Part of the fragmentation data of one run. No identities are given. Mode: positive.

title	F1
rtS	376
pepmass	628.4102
idx;m/z;Intensität
1;628.4099;1000
2;133.0849;7
3;329.1615;7
4;421.2552;7
5;89.0610;7
6;177.1138;7
7;166.0915;6
8;209.0797;6
9;137.0574;6
10;144.0793;6
11;197.0808;6
12;237.1092;5
13;195.1001;5
14;181.0837;5
//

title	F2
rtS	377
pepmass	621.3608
idx;m/z;Intensität
1;621.3611;1000
2;540.0078;87
3;521.3102;66
4;519.2916;39
5;558.0164;38
6;477.9916;26
7;415.9747;21
8;565.2993;21
9;522.3080;19
10;619.4601;19
11;323.1459;16
12;476.0002;16
13;123.0424;15
14;413.9773;15
15;520.2946;14
16;618.4693;14
17;455.9898;13
18;566.3073;12
19;209.0793;12
20;541.0100;11
21;237.1102;11
22;618.3696;11
23;465.2474;11
24;559.0228;10
25;331.9561;10
26;393.9738;10
27;137.0597;8
28;133.0892;8
29;223.0934;8
30;181.0838;8
31;289.9477;8
32;279.1235;7
33;255.1207;7
34;351.1834;6
35;602.0264;6
36;247.0991;6
//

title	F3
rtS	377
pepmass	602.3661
idx;m/z;Intensität
1;548.3206;1000
2;602.3666;533
3;331.1564;266
4;549.3234;245
5;322.1289;165
6;232.1354;159
7;276.1241;118
8;257.0824;98
9;474.2451;89
10;304.1195;80
11;275.0928;74
12;492.2607;73
13;230.1190;69
14;294.1338;63
15;332.1584;63
16;133.0864;60
17;247.0969;60
18;546.3064;57
19;277.1276;42
20;323.1328;40
21;169.0514;38
22;166.0907;38
23;279.1597;37
24;349.1656;35
25;303.1614;34
26;89.0620;34
27;278.1389;34
28;333.1879;33
29;144.0792;31
30;378.1894;31
31;550.3282;29
32;542.3431;28
33;377.2188;28
34;229.0873;27
35;177.1112;27
36;231.1035;26
//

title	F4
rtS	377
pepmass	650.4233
idx;m/z;Intensität
1;345.1835;1000
2;650.4223;626
3;317.1867;489
4;606.3990;407
5;389.1749;331
6;401.2459;304
7;123.0414;211
8;343.1635;201
9;445.2318;191
10;606.8982;184
11;346.1831;164
12;607.4030;160
13;647.4631;153
14;309.2811;125
15;255.1227;120
16;295.1551;114
17;197.0789;105
18;584.3835;102
19;373.2513;98
20;318.1899;97
21;390.1796;94
22;402.2504;94
23;293.1399;88
24;647.3928;84
25;181.0866;79
26;341.1569;78
27;365.1908;77
28;648.3875;75
29;547.3705;74
30;137.0570;74
31;531.3853;71
32;251.1260;69
33;253.1064;68
34;225.0766;65
35;179.1098;64
36;223.0955;64
//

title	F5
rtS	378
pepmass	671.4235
idx;m/z;Intensität
1;671.4235;1000
2;407.2419;902
3;360.2161;856
4;361.2168;305
5;408.2424;259
6;450.2690;116
7;375.1936;92
8;443.2054;77
9;181.0829;69
10;123.0430;64
11;376.1967;63
12;449.2656;62
13;669.5486;54
14;209.0804;48
15;584.3882;47
16;347.2004;45
17;524.3420;44
18;279.1560;41
19;329.1620;41
20;253.1044;39
21;295.1552;38
22;313.1635;38
23;271.0590;38
24;177.0836;34
25;604.3766;33
26;341.1545;33
27;348.2009;32
28;137.0596;32
29;223.0964;31
30;421.2592;31
31;584.8789;31
32;409.2537;30
33;197.0801;30
34;123.0807;29
35;269.1341;29
36;193.0852;29
//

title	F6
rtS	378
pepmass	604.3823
idx;m/z;Intensität
1;604.3821;1000
2;602.3669;130
3;548.3206;86
4;549.3219;26
5;546.3035;14
6;474.2476;10
7;492.2615;7
//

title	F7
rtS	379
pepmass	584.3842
idx;m/z;Intensität
1;584.3839;1000
2;322.1301;112
3;232.1336;110
4;276.1241;102
5;230.1184;72
6;304.1183;51
7;294.1343;43
8;169.0512;26
9;378.1941;22
10;260.1293;21
11;323.1339;20
12;248.1290;20
13;278.1388;18
14;258.1127;17
15;277.1282;17
16;233.1367;16
17;204.1369;15
18;231.1217;14
19;202.1236;9
20;133.0863;9
21;350.1961;8
22;144.0778;7
23;123.0432;7
24;333.1884;7
25;209.0792;7
26;295.1417;7
27;305.1252;7
28;332.1866;7
29;220.1360;6
30;303.1078;6
31;379.1971;6
32;89.0619;5
33;508.3268;5
34;136.0764;5
//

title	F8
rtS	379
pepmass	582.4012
idx;m/z;Intensität
1;230.1188;1000
2;232.1349;911
3;276.1240;870
4;302.1032;600
5;179.0347;517
6;322.1307;336
7;304.1194;265
8;294.1339;258
9;204.1393;202
10;258.1136;165
11;231.1215;159
12;202.1241;139
13;248.1296;133
14;203.1083;127
15;274.1085;117
16;260.0935;115
17;277.1286;110
18;332.1879;91
19;169.0494;90
20;320.1162;87
21;303.1050;86
22;233.1386;83
23;151.0408;82
24;323.1371;79
25;246.1145;71
26;260.1283;71
27;209.0781;64
28;278.1386;62
29;376.1775;61
30;205.1389;61
31;378.1899;59
32;228.0999;56
33;220.1335;55
34;333.1873;55
35;266.1396;53
36;136.0783;52
//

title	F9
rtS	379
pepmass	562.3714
idx;m/z;Intensität
1;562.3705;1000
2;559.4240;21
3;133.0862;13
4;177.1144;10
5;560.4297;10
6;89.0609;9
7;559.5225;8
8;144.0787;7
9;123.0421;7
10;560.5223;6
//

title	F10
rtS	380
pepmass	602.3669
idx;m/z;Intensität
1;602.3685;1000
2;546.3036;132
3;543.3763;51
4;123.0421;51
5;251.1069;41
6;279.1542;41
7;279.1026;39
8;547.3130;36
9;548.3181;36
10;353.1754;35
11;137.0590;34
12;521.4014;34
13;181.0866;33
14;490.2417;32
15;341.1562;27
16;329.1588;26
17;209.0819;25
18;544.3818;23
19;195.0992;22
20;237.0922;21
21;472.2288;21
22;123.0829;19
23;255.1189;19
24;331.1566;19
25;549.3204;18
26;343.1753;18
27;197.0750;18
28;267.1267;16
29;407.2463;15
30;223.0938;15
31;428.2385;15
32;502.3183;15
33;311.1521;14
34;235.1301;14
35;339.1457;14
36;193.0859;13
//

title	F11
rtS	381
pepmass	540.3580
idx;m/z;Intensität
1;540.3576;1000
2;123.0421;18
3;133.0877;14
4;137.0596;12
5;181.0863;10
6;195.0998;10
7;177.1138;10
8;237.1108;9
9;144.0789;8
10;223.0942;8
11;295.1526;7
12;253.1057;7
13;295.1157;7
14;253.1406;7
15;197.0805;6
16;209.0751;6
17;281.1000;6
18;123.0826;6
19;267.1197;6
20;179.0652;6
21;151.0749;6
22;182.0922;6
23;313.1635;5
24;177.0881;5
25;251.1274;5
26;221.1184;5
27;239.1243;5
28;166.0916;5
29;411.2384;5
30;411.1989;5
//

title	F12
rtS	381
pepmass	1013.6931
idx;m/z;Intensität
1;1013.6934;1000
2;123.0426;5
//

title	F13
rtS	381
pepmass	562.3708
idx;m/z;Intensität
1;559.5182;1000
2;560.5244;576
3;562.3750;558
4;123.1178;390
5;486.4328;353
6;488.4470;275
7;559.4264;184
8;487.4359;178
9;181.0848;148
10;209.0824;140
11;518.3456;128
12;420.3810;128
13;560.4321;125
14;197.0781;99
15;237.1105;95
16;255.1228;90
17;137.0568;89
18;123.0427;75
19;123.0812;71
20;223.0921;71
21;179.0704;70
22;249.1102;68
23;253.1095;68
24;207.1063;65
25;422.3977;65
26;169.0868;63
27;489.4400;61
28;503.3613;61
29;559.3033;60
30;97.0671;58
31;518.8535;57
32;371.1706;57
33;503.4120;57
34;560.2767;57
35;183.0675;54
36;313.1665;52
//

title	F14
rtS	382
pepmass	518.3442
idx;m/z;Intensität
1;518.3468;1000
2;123.0428;156
3;197.0786;76
4;515.2494;70
5;515.3741;62
6;181.0835;61
7;193.0827;61
8;137.0591;61
9;271.1153;55
10;255.1248;55
11;325.1619;53
12;237.1084;50
13;183.0629;49
14;253.1458;47
15;253.1044;47
16;179.0700;46
17;123.1148;46
18;211.0916;45
19;195.1006;45
20;235.1346;44
21;251.1264;44
22;516.2588;43
23;387.2017;39
24;138.0629;39
25;289.1434;37
26;295.1173;36
27;516.3893;36
28;242.1232;36
29;167.0725;35
30;165.0546;34
31;179.1081;34
32;313.1661;34
33;139.0755;33
34;244.1404;33
35;181.0521;33
36;459.3551;32
//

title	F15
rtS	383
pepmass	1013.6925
idx;m/z;Intensität
1;535.3248;1000
2;1013.6893;481
3;536.3281;310
4;925.6465;288
5;616.3856;214
6;499.2517;192
7;926.6461;129
8;618.4003;124
9;501.2665;103
10;537.3309;103
11;501.2330;99
12;927.6465;75
13;123.0433;70
14;497.2264;63
15;255.1220;60
16;235.1319;57
17;137.0594;55
18;499.2938;50
19;617.3870;46
20;425.2231;43
21;197.0788;40
22;501.3973;40
23;207.1025;34
24;139.0752;34
25;619.4055;34
26;503.4005;30
27;505.2539;30
28;237.1088;29
29;500.2525;28
30;253.1035;28
31;323.1445;27
32;253.1396;26
33;505.3901;26
34;503.2535;25
35;1010.6175;25
36;193.0827;25
//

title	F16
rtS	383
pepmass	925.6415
idx;m/z;Intensität
1;925.6422;1000
2;535.3267;43
3;616.3862;19
4;536.3267;15
5;618.3937;12
6;415.1936;12
7;617.3850;9
8;413.1798;9
9;411.2018;7
//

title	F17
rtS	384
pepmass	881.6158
idx;m/z;Intensität
1;881.6163;1000
2;535.3256;61
3;536.3278;19
4;369.1896;17
5;367.1718;10
6;537.3339;6
7;123.0415;6
8;255.1215;5
9;367.2118;5
//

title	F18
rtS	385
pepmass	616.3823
idx;m/z;Intensität
1;616.3829;1000
2;562.3368;236
3;560.3270;99
4;563.3406;91
5;123.0436;86
6;181.0851;60
7;197.0810;58
8;137.0587;48
9;209.0797;45
10;336.1448;41
11;488.2621;38
12;295.1533;37
13;295.1002;37
14;313.1638;37
15;311.1526;36
16;341.1603;33
17;255.1224;31
18;613.4429;31
19;244.1318;31
20;237.1122;30
21;329.1564;29
22;310.3116;29
23;105.0364;28
24;195.1041;28
25;193.0854;27
26;251.1245;26
27;223.0970;25
28;246.1492;24
29;211.0955;24
30;309.1716;24
31;253.1050;24
32;369.1813;24
33;561.3303;24
34;279.1596;23
35;353.1903;23
36;557.3912;22
//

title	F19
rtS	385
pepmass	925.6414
idx;m/z;Intensität
1;925.6421;1000
2;618.4044;669
3;837.5898;363
4;619.4034;303
5;535.3276;293
6;838.5969;268
7;181.0870;213
8;255.1228;156
9;616.3820;144
10;536.3260;139
11;415.1969;134
12;211.0962;130
13;295.1543;112
14;411.2004;112
15;281.1349;108
16;620.4062;107
17;137.0586;106
18;413.1800;104
19;251.1254;101
20;123.0422;98
21;195.0978;91
22;123.0824;89
23;839.5893;88
24;517.2646;87
25;279.1613;85
26;365.1555;83
27;291.1577;78
28;153.0873;77
29;223.0941;76
30;325.1644;75
31;387.1952;74
32;465.2419;74
33;471.2161;74
34;460.2271;73
35;179.1036;72
36;197.0772;72
//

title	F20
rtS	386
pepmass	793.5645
idx;m/z;Intensität
1;793.5640;1000
2;407.2414;38
3;266.1511;10
4;423.2388;9
5;535.3243;9
6;408.2433;9
7;279.1578;8
8;280.1634;6
9;123.0430;5
//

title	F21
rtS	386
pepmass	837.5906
idx;m/z;Intensität
1;837.5892;1000
2;535.3268;158
3;137.0571;60
4;749.5411;54
5;181.0841;47
6;536.3317;45
7;123.0432;39
8;197.0795;36
9;459.2253;35
10;750.5414;30
11;381.1941;29
12;403.1934;28
13;223.0967;25
14;209.0793;24
15;193.0832;24
16;325.1612;22
17;183.0632;22
18;385.1830;22
19;295.1529;21
20;179.1069;21
21;267.1213;21
22;329.1557;21
23;251.1245;21
24;423.2341;21
25;237.1137;20
26;397.1847;20
27;169.0866;19
28;835.4405;19
29;255.1218;19
30;425.2129;19
31;413.1828;18
32;475.2130;18
33;330.1593;18
34;221.1160;17
35;379.1795;17
36;369.1831;17
//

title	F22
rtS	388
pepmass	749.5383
idx;m/z;Intensität
1;749.5385;1000
2;746.4849;22
3;123.0425;15
4;747.4794;14
5;197.0782;12
6;209.0773;12
7;747.4160;11
8;137.0593;11
9;329.1626;11
10;181.0834;10
11;255.1226;9
12;195.0992;8
13;179.1097;8
14;177.0883;8
15;123.0816;6
16;385.1800;6
17;387.2027;6
18;179.0712;6
19;311.1492;6
20;323.1467;5
21;141.0936;5
22;369.1922;5
23;423.2027;5
24;235.1344;5
25;253.1417;5
26;313.1583;5
27;403.1888;5
28;686.4644;5
//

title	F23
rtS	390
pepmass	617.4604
idx;m/z;Intensität
1;617.4608;1000
2;615.4594;30
3;123.0429;25
4;181.0858;16
5;329.1576;14
6;540.0063;14
7;255.1190;13
8;237.1103;13
9;183.0633;11
10;337.2378;11
11;311.1534;10
12;223.0955;10
13;197.0809;9
14;209.0794;9
15;295.1178;9
16;195.1005;8
17;123.0829;8
18;137.0592;7
19;313.1628;7
20;279.1589;7
21;251.1304;7
22;557.4496;7
23;477.9907;7
24;253.1416;6
25;235.1304;6
26;139.0759;6
27;283.1153;6
28;558.0182;6
29;361.2402;6
//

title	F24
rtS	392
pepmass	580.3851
idx;m/z;Intensität
1;580.3854;1000
2;404.2441;271
3;302.1768;238
4;478.3185;197
5;330.1710;170
6;362.2337;154
7;348.1810;106
8;376.2495;103
9;524.3226;102
10;405.2477;84
11;202.1230;74
12;246.1125;68
13;303.1810;55
14;184.0965;50
15;479.3200;49
16;228.1056;48
17;320.1909;44
18;363.2370;43
19;304.1854;43
20;306.1669;42
21;200.1092;40
22;274.1086;40
23;422.2541;38
24;506.3113;38
25;308.1861;35
26;378.2666;34
27;295.1196;33
28;432.2370;31
29;123.0433;30
30;279.1223;30
31;237.1105;30
32;525.3295;30
33;323.1453;29
34;197.0782;28
35;260.1660;28
36;274.1815;28
//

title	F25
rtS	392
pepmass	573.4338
idx;m/z;Intensität
1;573.4323;1000
2;123.0437;268
3;123.1179;233
4;500.4491;218
5;197.0807;207
6;181.0848;191
7;255.1218;168
8;237.1101;146
9;137.0593;129
10;183.0620;113
11;209.0805;113
12;329.1606;99
13;195.0993;96
14;179.0719;84
15;267.1200;79
16;235.1292;79
17;223.0937;78
18;253.1005;78
19;193.0842;74
20;295.1524;71
21;501.4561;71
22;313.1629;64
23;571.4054;64
24;307.1497;62
25;121.0641;59
26;239.1297;59
27;179.1038;59
28;311.1472;58
29;211.0930;57
30;277.1413;57
31;221.1166;56
32;253.1419;55
33;81.0719;53
34;239.0907;51
35;169.0875;49
36;281.1044;48
//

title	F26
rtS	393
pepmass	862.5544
idx;m/z;Intensität
1;862.5554;1000
2;527.2995;127
3;415.1766;100
4;471.2387;89
5;528.3031;36
6;137.0574;35
7;416.1868;29
8;859.5251;27
9;860.5250;27
10;472.2412;26
11;209.0772;26
12;731.4185;25
13;619.2902;24
14;341.1575;22
15;329.1578;21
16;581.2388;21
17;311.1440;20
18;195.0991;20
19;387.1986;19
20;859.4211;19
21;309.1703;19
22;546.3712;19
23;818.5295;18
24;197.0794;18
25;193.0843;17
26;637.2943;17
27;563.2327;17
28;221.1174;17
29;582.2460;17
30;369.1920;17
31;461.2383;17
32;211.0923;16
33;251.1242;16
34;443.2281;16
35;564.3752;15
36;397.1810;15
//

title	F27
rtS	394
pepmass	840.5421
idx;m/z;Intensität
1;840.5410;1000
2;311.1488;15
3;133.0863;15
4;837.4965;12
5;177.1110;12
6;403.1926;12
7;144.0777;10
8;295.1539;10
9;137.0611;9
10;425.2154;9
11;838.5021;9
12;123.0416;8
13;197.0812;8
14;838.5707;8
15;443.2193;8
16;441.2108;8
17;195.0989;8
18;255.1185;8
19;549.3422;8
20;397.1895;7
21;293.1361;7
22;309.1339;7
23;367.1774;7
24;467.2491;7
25;181.0862;7
26;369.1846;7
27;387.2060;7
28;237.1102;7
29;838.0623;7
30;89.0595;7
31;385.1822;7
32;209.0770;7
33;497.2466;6
34;437.2132;6
35;325.1646;6
36;239.0875;6
//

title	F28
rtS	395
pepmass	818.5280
idx;m/z;Intensität
1;818.5288;1000
2;816.4868;160
3;774.5001;49
4;775.0058;31
5;123.0428;22
6;137.0573;21
7;775.4998;19
8;197.0791;18
9;403.1953;16
10;415.1969;16
11;237.1111;16
12;181.0852;15
13;815.4814;15
14;269.1391;14
15;385.1868;14
16;443.2337;14
17;133.0884;13
18;399.1974;13
19;757.4920;13
20;815.3956;13
21;756.4694;12
22;221.1153;12
23;209.0800;12
24;381.1921;12
25;327.1416;12
26;253.1065;11
27;341.1601;10
28;255.1268;10
29;179.0697;10
30;419.2354;10
31;329.1570;10
32;251.1286;9
33;461.2365;9
34;311.1458;9
35;211.0929;9
36;281.1365;9
//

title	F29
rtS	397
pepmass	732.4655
idx;m/z;Intensität
1;732.4657;1000
2;730.4703;215
3;676.4022;52
4;677.4080;21
5;674.3856;7
6;602.3266;6
7;670.4296;6
8;346.1667;6
9;620.3414;5
//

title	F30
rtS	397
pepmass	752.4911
idx;m/z;Intensität
1;752.4906;1000
2;133.0872;9
3;749.4351;8
4;177.1128;6
5;89.0601;5
//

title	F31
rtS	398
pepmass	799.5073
idx;m/z;Intensität
1;799.5069;1000
2;407.2405;313
3;488.2990;276
4;578.3484;141
5;730.4750;128
6;796.5181;123
7;797.0211;121
8;732.4667;104
9;184.0731;89
10;663.4061;87
11;489.3021;87
12;408.2461;81
13;123.0434;68
14;255.1215;65
15;577.3493;64
16;181.0843;63
17;137.0571;59
18;797.5146;59
19;733.4766;56
20;151.0746;56
21;753.4995;54
22;797.4235;54
23;503.2756;54
24;652.4254;54
25;237.1131;53
26;197.0813;52
27;579.3556;50
28;209.0787;50
29;430.2127;49
30;223.0930;46
31;251.1319;46
32;429.2071;44
33;253.1060;44
34;504.2794;44
35;323.1470;43
36;385.1830;41
//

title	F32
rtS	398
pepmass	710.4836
idx;m/z;Intensität
1;708.4649;1000
2;708.9667;793
3;330.1349;254
4;376.1404;227
5;284.1291;196
6;348.1456;162
7;302.1401;152
8;386.1973;115
9;286.1449;106
10;404.2074;69
11;394.1519;68
12;312.1248;68
13;358.1306;65
14;314.1387;57
15;332.1505;53
16;358.2028;51
17;331.1383;49
18;304.1540;45
19;377.1447;43
20;450.2129;40
21;374.1259;35
22;506.2747;35
23;256.1340;34
24;285.1317;32
25;260.1287;32
26;349.1491;31
27;303.1443;30
28;387.2028;25
29;366.1577;24
30;460.2716;22
31;276.1594;22
32;274.1450;21
//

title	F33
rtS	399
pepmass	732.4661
idx;m/z;Intensität
1;732.4653;1000
2;730.4562;286
3;676.4030;60
4;677.4058;22
5;674.3897;20
6;602.3284;8
7;675.3897;8
//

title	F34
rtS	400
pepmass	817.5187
idx;m/z;Intensität
1;817.5176;1000
2;761.4549;31
3;814.5240;25
4;762.4601;19
5;255.1219;18
6;197.0801;17
7;279.1563;16
8;558.3781;16
9;443.2237;15
10;181.0850;14
11;123.0422;14
12;209.0795;13
13;457.2074;13
14;385.1831;12
15;815.5510;11
16;267.1219;11
17;645.4089;11
18;757.5052;10
19;815.4837;10
20;195.1012;9
21;815.4080;9
22;381.1902;9
23;387.1959;9
24;137.0590;9
25;295.1533;9
26;563.3596;8
27;253.1069;8
28;151.0747;8
29;237.1107;8
30;758.4890;8
31;369.1921;7
32;239.0896;7
33;179.1068;7
34;251.0932;7
35;265.1112;7
36;537.3006;7
//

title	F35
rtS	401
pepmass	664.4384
idx;m/z;Intensität
1;664.4384;1000
2;133.0869;6
//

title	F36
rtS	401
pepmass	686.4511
idx;m/z;Intensität
1;686.4515;1000
2;642.4230;21
3;642.9246;9
4;133.0873;8
5;329.1588;7
6;643.4282;6
7;123.0432;5
//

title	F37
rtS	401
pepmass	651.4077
idx;m/z;Intensität
1;651.4095;1000
2;649.3920;959
3;590.4041;230
4;648.4393;147
5;133.0880;131
6;593.3287;102
7;223.0960;92
8;177.1141;87
9;123.0405;86
10;284.1507;80
11;89.0610;78
12;591.4075;75
13;396.2750;70
14;209.0826;68
15;595.3419;68
16;568.4200;66
17;377.2162;56
18;333.1935;54
19;279.0868;52
20;620.9147;52
21;181.0838;49
22;237.1080;46
23;195.0985;45
24;620.4131;41
25;144.0797;41
26;295.1496;41
27;255.1192;38
28;421.2428;38
29;205.0854;37
30;293.1327;36
31;197.0817;35
32;329.1603;35
33;351.1871;34
34;283.1181;34
35;291.1591;33
36;419.2137;33
//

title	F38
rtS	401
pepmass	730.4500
idx;m/z;Intensität
1;730.4509;1000
2;727.4855;165
3;361.2159;111
4;676.3987;111
5;123.0424;110
6;642.9320;99
7;388.2458;88
8;642.4255;84
9;672.4471;79
10;664.4392;76
11;686.4457;73
12;728.4853;73
13;181.0835;71
14;197.0799;69
15;223.0932;69
16;279.1227;69
17;255.1183;68
18;477.3197;67
19;686.9543;57
20;279.1601;56
21;137.0594;55
22;643.9294;54
23;677.4077;53
24;674.3881;52
25;195.1017;51
26;209.0790;48
27;221.1179;46
28;295.1526;46
29;664.9370;44
30;339.1417;44
31;397.1835;44
32;673.4503;43
33;323.1480;43
34;389.2523;43
35;309.1314;41
36;369.1933;40
//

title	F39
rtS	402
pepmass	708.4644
idx;m/z;Intensität
1;664.4391;1000
2;708.4653;797
3;664.9426;674
4;665.4392;286
5;642.4266;255
6;386.1949;204
7;460.2727;185
8;376.1412;182
9;642.9249;169
10;665.9523;159
11;123.0432;146
12;506.3503;122
13;253.1004;120
14;620.9085;119
15;329.1612;115
16;387.1988;109
17;358.2003;106
18;295.1492;105
19;330.1342;103
20;348.1480;96
21;365.1873;95
22;385.1896;93
23;403.1921;92
24;477.3243;92
25;284.1221;87
26;251.1285;82
27;351.1792;82
28;706.3805;81
29;404.2037;77
30;137.0567;75
31;181.0844;73
32;286.1462;73
33;309.1734;72
34;394.1516;71
35;253.1473;71
36;409.2211;70
//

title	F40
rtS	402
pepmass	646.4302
idx;m/z;Intensität
1;642.9269;1000
2;643.4291;901
3;643.9301;294
4;644.4288;98
5;646.4299;90
6;642.4282;61
7;620.4140;23
8;586.4091;22
//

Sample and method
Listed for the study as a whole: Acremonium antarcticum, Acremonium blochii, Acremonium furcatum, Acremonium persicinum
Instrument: impact HD
Study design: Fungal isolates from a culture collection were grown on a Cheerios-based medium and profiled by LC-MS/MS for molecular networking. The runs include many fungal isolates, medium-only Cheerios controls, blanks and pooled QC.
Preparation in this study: Fungi grown on Cheerios-based medium, extracted, analysed by LC-MS/MS on a Bruker impact HD QTOF.
Sample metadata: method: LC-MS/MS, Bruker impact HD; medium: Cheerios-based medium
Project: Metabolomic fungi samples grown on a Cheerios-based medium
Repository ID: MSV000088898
